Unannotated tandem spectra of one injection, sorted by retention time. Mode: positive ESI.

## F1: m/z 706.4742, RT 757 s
idx	m/z	intensité
1	117.093	11
2	195.003	16
3	351.232	16
4	380.244	14
5	409.765	11
6	437.187	15
7	467.816	12
8	621.406	15
9	704.787	11
10	706.477	100

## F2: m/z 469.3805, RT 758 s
idx	m/z	intensité
1	90.982	9
2	173.992	7
3	174.989	9
4	181.028	7
5	198.025	7
6	215.187	10
7	254.068	8
8	323.160	8
9	401.192	8
10	469.382	100

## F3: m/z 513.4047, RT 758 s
idx	m/z	intensité
1	90.974	7
2	116.069	7
3	152.005	8
4	256.260	9
5	256.950	8
6	283.260	13
7	299.185	8
8	357.210	7
9	464.513	7
10	513.408	100

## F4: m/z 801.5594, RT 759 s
idx	m/z	intensité
1	117.090	100
2	175.130	54
3	380.242	90
4	438.283	71
5	468.308	63
6	495.317	61
7	496.325	57
8	525.341	83
9	554.373	55
10	799.480	81

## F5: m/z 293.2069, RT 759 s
idx	m/z	intensité
1	90.976	12
2	110.077	15
3	115.964	100
4	116.962	13
5	117.958	71
6	135.077	12
7	135.970	11
8	179.086	12
9	229.950	16
10	248.034	11

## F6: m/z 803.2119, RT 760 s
idx	m/z	intensité
1	409.761	11
2	438.778	10
3	458.309	11
4	467.312	19
5	467.802	10
6	495.321	10
7	525.350	9
8	583.382	15
9	670.970	10
10	803.211	100

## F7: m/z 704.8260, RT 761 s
idx	m/z	intensité
1	117.090	75
2	186.123	78
3	195.002	89
4	327.223	74
5	409.261	70
6	438.281	79
7	496.829	67
8	524.325	74
9	554.861	100
10	679.451	69

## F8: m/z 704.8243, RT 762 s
idx	m/z	intensité
1	117.090	56
2	157.102	69
3	327.220	55
4	351.729	53
5	389.243	56
6	409.260	63
7	438.283	76
8	447.282	71
9	467.306	100
10	496.818	51

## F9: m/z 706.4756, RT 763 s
idx	m/z	intensité
1	380.237	6
2	389.255	8
3	409.773	7
4	438.290	6
5	447.280	5
6	467.307	6
7	496.320	8
8	505.328	5
9	621.424	5
10	706.475	100

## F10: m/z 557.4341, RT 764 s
idx	m/z	intensité
1	161.081	9
2	201.086	9
3	267.150	9
4	287.130	10
5	315.198	11
6	327.225	17
7	411.101	11
8	554.425	10
9	555.420	13
10	557.429	100

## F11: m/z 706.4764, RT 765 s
idx	m/z	intensité
1	117.089	7
2	195.002	8
3	371.236	6
4	390.250	5
5	438.282	9
6	467.303	9
7	496.326	6
8	505.330	6
9	679.459	6
10	706.478	100

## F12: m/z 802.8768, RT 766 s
idx	m/z	intensité
1	409.263	19
2	438.282	13
3	438.792	11
4	496.324	12
5	496.825	9
6	554.363	17
7	670.430	11
8	670.942	10
9	795.531	13
10	802.878	100

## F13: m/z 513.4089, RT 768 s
idx	m/z	intensité
1	88.072	9
2	184.976	9
3	256.262	24
4	257.260	11
5	283.261	14
6	300.189	8
7	343.211	11
8	412.098	9
9	470.245	8
10	513.408	100

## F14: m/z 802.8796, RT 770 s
idx	m/z	intensité
1	380.741	13
2	409.260	13
3	438.275	14
4	467.306	19
5	496.828	16
6	525.353	14
7	621.417	12
8	706.131	10
9	795.543	11
10	802.876	100

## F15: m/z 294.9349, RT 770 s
idx	m/z	intensité
1	115.962	100
2	117.958	80
3	118.965	14
4	119.954	28
5	133.975	14
6	135.972	24
7	158.959	22
8	165.173	25
9	229.959	14
10	254.286	14

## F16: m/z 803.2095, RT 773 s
idx	m/z	intensité
1	157.100	8
2	467.298	18
3	467.802	8
4	525.336	11
5	554.358	15
6	583.388	7
7	612.420	9
8	641.442	7
9	795.540	8
10	803.212	100

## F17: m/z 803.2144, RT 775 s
idx	m/z	intensité
1	175.131	7
2	438.280	8
3	447.283	8
4	505.326	7
5	525.343	7
6	525.844	7
7	583.380	12
8	613.399	11
9	621.420	8
10	803.211	100

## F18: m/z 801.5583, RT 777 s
idx	m/z	intensité
1	157.101	54
2	175.130	55
3	409.755	49
4	447.285	100
5	467.303	58
6	467.794	54
7	468.806	43
8	563.367	49
9	583.382	50
10	799.471	53

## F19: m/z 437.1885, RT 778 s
idx	m/z	intensité
1	171.033	10
2	192.051	13
3	217.160	9
4	218.022	9
5	300.116	9
6	303.114	12
7	325.207	11
8	371.215	9
9	435.323	11
10	437.189	100

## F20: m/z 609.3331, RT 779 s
idx	m/z	intensité
1	132.101	12
2	206.040	13
3	248.049	16
4	253.049	12
5	330.294	15
6	473.150	17
7	473.197	13
8	544.690	13
9	607.318	19
10	609.334	100

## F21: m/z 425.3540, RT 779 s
idx	m/z	intensité
1	115.962	17
2	170.990	29
3	174.988	29
4	185.009	30
5	189.008	19
6	199.024	27
7	255.063	18
8	341.191	17
9	423.270	17
10	425.353	100

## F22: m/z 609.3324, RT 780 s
idx	m/z	intensité
1	233.078	9
2	270.993	9
3	282.266	11
4	288.121	10
5	327.227	12
6	343.219	13
7	464.186	11
8	584.409	10
9	607.326	13
10	609.333	100

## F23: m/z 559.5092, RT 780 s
idx	m/z	intensité
1	107.966	6
2	167.072	6
3	192.134	5
4	233.077	6
5	240.134	5
6	289.151	6
7	327.226	10
8	493.840	5
9	557.430	28
10	559.513	100

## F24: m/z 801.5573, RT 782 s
idx	m/z	intensité
1	117.091	64
2	175.133	69
3	215.138	73
4	380.237	68
5	389.238	69
6	467.306	68
7	496.824	60
8	554.374	57
9	563.373	72
10	799.482	100

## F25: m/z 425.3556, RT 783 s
idx	m/z	intensité
1	91.980	11
2	117.971	11
3	167.033	11
4	185.012	20
5	192.004	11
6	197.063	14
7	225.039	11
8	241.071	11
9	343.227	12
10	425.354	100

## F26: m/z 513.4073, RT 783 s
idx	m/z	intensité
1	88.078	16
2	165.163	12
3	256.258	32
4	257.261	12
5	274.267	13
6	329.228	13
7	343.216	11
8	366.128	12
9	393.397	14
10	513.407	100

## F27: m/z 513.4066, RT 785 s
idx	m/z	intensité
1	197.042	9
2	256.255	16
3	283.260	9
4	301.215	11
5	331.135	9
6	343.215	12
7	362.929	9
8	373.238	10
9	511.262	9
10	513.406	100

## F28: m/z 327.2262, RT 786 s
idx	m/z	intensité
1	116.969	8
2	117.958	7
3	215.886	12
4	217.882	7
5	222.865	13
6	230.871	12
7	233.898	13
8	243.880	10
9	325.210	18
10	327.226	100

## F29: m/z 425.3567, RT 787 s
idx	m/z	intensité
1	147.007	14
2	156.986	12
3	158.994	13
4	167.102	11
5	169.033	18
6	173.007	17
7	191.001	13
8	199.002	14
9	359.203	12
10	425.354	100

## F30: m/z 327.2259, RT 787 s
idx	m/z	intensité
1	192.873	8
2	210.880	10
3	215.887	8
4	217.880	6
5	228.893	7
6	233.897	10
7	235.893	7
8	283.205	8
9	325.210	21
10	327.226	100

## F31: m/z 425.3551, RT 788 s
idx	m/z	intensité
1	135.091	16
2	158.995	17
3	160.995	14
4	172.989	23
5	176.983	19
6	181.048	16
7	184.985	18
8	186.009	14
9	201.015	17
10	425.353	100

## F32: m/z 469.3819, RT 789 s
idx	m/z	intensité
1	183.023	9
2	199.028	11
3	203.103	8
4	205.000	8
5	207.025	8
6	254.042	8
7	339.164	12
8	359.189	8
9	466.533	8
10	469.382	100

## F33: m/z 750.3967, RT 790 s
idx	m/z	intensité
1	198.971	6
2	259.101	6
3	371.208	5
4	373.219	8
5	458.401	6
6	709.372	100
7	710.379	39
8	711.372	48
9	712.369	17
10	713.376	13

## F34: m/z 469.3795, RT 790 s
idx	m/z	intensité
1	118.964	8
2	140.999	9
3	165.025	9
4	217.045	8
5	240.950	9
6	306.784	10
7	321.061	9
8	341.170	9
9	375.255	9
10	469.379	100

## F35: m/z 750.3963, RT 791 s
idx	m/z	intensité
1	693.313	5
2	709.372	100
3	710.374	43
4	711.373	52
5	712.373	16
6	725.816	5

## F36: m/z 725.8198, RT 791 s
idx	m/z	intensité
1	121.105	15
2	373.224	20
3	409.264	23
4	496.329	18
5	525.340	13
6	554.359	14
7	555.857	14
8	685.430	20
9	686.426	20
10	725.822	100

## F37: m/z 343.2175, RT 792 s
idx	m/z	intensité
1	128.963	8
2	175.049	9
3	187.985	8
4	217.090	9
5	233.906	10
6	255.130	8
7	285.223	9
8	299.188	9
9	341.253	21
10	343.220	100

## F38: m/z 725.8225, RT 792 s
idx	m/z	intensité
1	175.127	14
2	198.967	13
3	327.231	14
4	373.227	24
5	389.246	17
6	409.255	24
7	467.299	14
8	685.421	29
9	686.426	16
10	725.822	100

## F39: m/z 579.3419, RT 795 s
idx	m/z	intensité
1	183.058	12
2	249.152	13
3	255.056	15
4	327.221	27
5	328.233	13
6	343.215	12
7	345.194	17
8	373.229	13
9	421.124	14
10	579.347	100

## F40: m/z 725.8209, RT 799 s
idx	m/z	intensité
1	186.121	9
2	195.002	11
3	343.214	10
4	351.222	10
5	525.351	10
6	525.848	12
7	583.881	11
8	685.424	15
9	686.430	10
10	725.819	100

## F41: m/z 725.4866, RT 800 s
idx	m/z	intensité
1	327.223	11
2	373.227	9
3	389.245	8
4	438.279	10
5	467.299	13
6	496.334	10
7	525.342	11
8	621.411	10
9	685.428	11
10	725.487	100

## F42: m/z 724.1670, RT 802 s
idx	m/z	intensité
1	373.232	78
2	390.248	52
3	438.287	100
4	438.785	57
5	468.818	52
6	505.326	75
7	563.375	53
8	670.953	56
9	679.448	69
10	685.431	56

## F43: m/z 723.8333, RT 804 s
idx	m/z	intensité
1	97.067	28
2	118.096	30
3	233.180	34
4	380.237	37
5	409.260	46
6	438.781	29
7	467.302	41
8	467.804	31
9	563.370	30
10	685.426	100

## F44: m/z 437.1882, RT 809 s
idx	m/z	intensité
1	245.136	11
2	301.157	11
3	321.150	12
4	325.209	18
5	326.210	11
6	366.260	11
7	372.211	14
8	407.320	11
9	435.322	16
10	437.189	100

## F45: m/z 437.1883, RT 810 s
idx	m/z	intensité
1	140.070	15
2	176.982	15
3	187.038	15
4	231.099	13
5	325.207	14
6	327.212	14
7	367.086	14
8	373.220	14
9	435.320	27
10	437.189	100

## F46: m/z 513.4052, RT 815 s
idx	m/z	intensité
1	140.987	8
2	146.903	7
3	204.135	7
4	233.080	7
5	246.283	7
6	256.260	20
7	283.259	12
8	327.222	11
9	374.235	10
10	513.405	100

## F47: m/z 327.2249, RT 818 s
idx	m/z	intensité
1	115.964	11
2	117.958	9
3	215.889	11
4	217.879	10
5	228.894	9
6	233.898	25
7	235.894	17
8	243.877	15
9	325.208	33
10	327.225	100

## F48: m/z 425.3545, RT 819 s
idx	m/z	intensité
1	96.958	10
2	155.016	12
3	172.987	10
4	174.988	14
5	191.002	15
6	192.008	11
7	199.025	15
8	207.062	11
9	213.043	15
10	425.355	100

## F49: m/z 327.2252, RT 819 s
idx	m/z	intensité
1	116.969	12
2	192.873	13
3	210.878	10
4	215.885	19
5	220.864	15
6	233.898	12
7	235.894	11
8	243.882	16
9	325.207	23
10	327.225	100

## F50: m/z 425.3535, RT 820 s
idx	m/z	intensité
1	126.963	13
2	161.098	9
3	174.996	16
4	176.142	12
5	179.099	11
6	189.004	15
7	195.062	14
8	237.114	12
9	343.216	11
10	425.355	100

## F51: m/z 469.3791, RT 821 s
idx	m/z	intensité
1	140.070	10
2	141.987	7
3	151.076	7
4	176.097	10
5	279.205	7
6	301.121	7
7	301.218	9
8	331.241	8
9	414.221	7
10	469.380	100

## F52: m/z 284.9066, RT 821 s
idx	m/z	intensité
1	115.962	49
2	126.969	44
3	192.871	69
4	202.866	52
5	210.882	100
6	212.875	33
7	217.882	37
8	228.893	51
9	233.897	41
10	238.875	41

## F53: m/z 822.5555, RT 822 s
idx	m/z	intensité
1	175.127	12
2	186.125	12
3	373.233	14
4	374.225	11
5	387.235	14
6	439.279	12
7	495.337	13
8	554.350	21
9	583.372	19
10	822.553	100

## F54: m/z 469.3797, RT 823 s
idx	m/z	intensité
1	115.961	7
2	140.063	7
3	167.007	7
4	191.022	6
5	267.067	8
6	305.087	6
7	381.200	6
8	466.519	7
9	467.260	6
10	469.378	100

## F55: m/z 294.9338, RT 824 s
idx	m/z	intensité
1	109.082	13
2	115.962	100
3	117.959	83
4	119.953	42
5	134.069	11
6	135.967	18
7	158.973	10
8	186.969	11
9	229.953	13
10	252.255	11

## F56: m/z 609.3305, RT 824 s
idx	m/z	intensité
1	87.977	10
2	140.070	10
3	204.070	9
4	247.016	9
5	327.218	12
6	341.176	9
7	373.232	12
8	395.259	9
9	399.154	10
10	609.332	100

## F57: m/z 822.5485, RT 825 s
idx	m/z	intensité
1	117.092	51
2	215.145	23
3	409.255	24
4	525.334	29
5	554.365	23
6	554.860	55
7	573.902	29
8	612.393	21
9	737.467	21
10	822.559	100

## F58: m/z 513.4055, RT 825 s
idx	m/z	intensité
1	155.078	15
2	228.228	12
3	247.198	10
4	252.151	12
5	256.258	25
6	283.260	14
7	327.224	17
8	329.230	14
9	343.215	10
10	513.404	100

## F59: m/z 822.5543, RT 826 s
idx	m/z	intensité
1	87.047	29
2	175.132	18
3	409.262	22
4	438.280	30
5	467.815	20
6	525.345	26
7	554.357	22
8	612.909	18
9	818.595	25
10	822.558	100

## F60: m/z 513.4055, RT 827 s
idx	m/z	intensité
1	121.061	9
2	169.969	10
3	233.079	9
4	256.260	16
5	283.254	16
6	289.961	9
7	327.241	9
8	389.240	9
9	510.523	9
10	513.404	100

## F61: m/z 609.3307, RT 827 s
idx	m/z	intensité
1	97.014	10
2	157.062	12
3	162.045	11
4	171.100	10
5	315.191	17
6	327.222	13
7	381.207	10
8	565.169	12
9	607.314	12
10	609.330	100

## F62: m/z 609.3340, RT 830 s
idx	m/z	intensité
1	184.888	10
2	226.957	8
3	283.154	9
4	289.177	9
5	296.319	9
6	329.244	9
7	343.220	12
8	403.234	9
9	437.184	8
10	609.332	100

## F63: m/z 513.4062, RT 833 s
idx	m/z	intensité
1	90.981	9
2	109.107	11
3	228.273	7
4	256.256	10
5	271.068	7
6	283.261	18
7	327.219	12
8	343.216	10
9	377.124	8
10	513.408	100

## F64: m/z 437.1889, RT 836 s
idx	m/z	intensité
1	84.043	12
2	127.954	9
3	149.090	10
4	233.074	10
5	238.844	10
6	243.102	9
7	255.055	11
8	307.059	11
9	408.172	10
10	437.190	100

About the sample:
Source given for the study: environmental samples
Instrument: maXis
Preparation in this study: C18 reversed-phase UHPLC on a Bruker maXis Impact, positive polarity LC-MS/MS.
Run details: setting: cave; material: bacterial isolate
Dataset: Cave Bacteria Metabolic Profiling
Keywords: Cave Bacteria
Repository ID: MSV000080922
